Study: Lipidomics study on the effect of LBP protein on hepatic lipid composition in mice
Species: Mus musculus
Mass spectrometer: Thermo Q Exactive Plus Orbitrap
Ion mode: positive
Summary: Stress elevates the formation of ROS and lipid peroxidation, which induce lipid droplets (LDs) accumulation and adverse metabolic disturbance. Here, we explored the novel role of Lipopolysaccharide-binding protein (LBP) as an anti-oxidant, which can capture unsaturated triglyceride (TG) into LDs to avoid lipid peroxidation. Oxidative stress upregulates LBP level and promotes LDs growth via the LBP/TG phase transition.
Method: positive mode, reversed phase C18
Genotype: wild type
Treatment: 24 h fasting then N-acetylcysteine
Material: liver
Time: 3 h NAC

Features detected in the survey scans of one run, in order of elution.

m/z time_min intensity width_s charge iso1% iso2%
1003.7522 12.89 3.9e5 8 - - -
1000.7574 12.89 3.7e5 7 - - -
803.6983 12.91 7.9e6 5 1 43 15
764.5727 12.91 2.0e6 180 1 48 -
848.7685 12.91 1.9e6 18 - - -
835.6029 12.91 1.6e6 11 1 68 -
735.7317 12.91 1.5e6 5 1 50 -
922.7827 12.91 1.0e6 18 1 71 -
899.7857 12.91 9.9e5 22 - - -
647.7489 12.91 8.0e5 5 - - -
647.1506 12.91 7.3e5 5 - - -
648.5424 12.91 6.8e5 7 - - -
1251.0162 12.91 6.3e5 8 - - -
764.5224 12.91 6.1e5 12 - - -
577.5162 12.91 6.0e5 7 - - -
1045.7933 12.91 5.8e5 8 1 85 -
1187.7486 12.91 5.7e5 9 - - -
1207.7929 12.91 5.4e5 9 - - -
1250.0107 12.91 4.2e5 8 - - -
1209.8081 12.91 4.1e5 9 - - -
735.5721 12.91 3.9e5 20 - - -
841.7137 12.93 6.0e6 6 1 48 19
616.6024 12.93 5.7e6 7 1 46 11
870.6929 12.93 5.6e6 8 1 58 16
1026.7724 12.93 5.4e6 6 1 76 32
656.5935 12.93 4.6e6 7 1 39 7
818.6612 12.93 3.5e6 6 1 60 -
575.5022 12.93 1.8e6 6 1 40 -
760.6193 12.93 1.5e6 12 - - -
603.5320 12.93 1.3e6 7 1 51 -
850.7800 12.93 1.3e6 18 - - -
337.2726 12.93 1.3e6 9 1 27 -
956.7370 12.93 8.1e5 5 - - -
721.7170 12.93 8.0e5 5 1 55 -
599.5038 12.93 6.7e5 11 1 62 -
290.2681 12.93 5.3e5 14 - - -
838.5539 12.93 4.6e5 16 - - -
563.5383 12.93 4.4e5 6 - - -
852.7949 12.93 4.0e5 8 - - -
847.7562 12.93 4.0e5 9 - - -
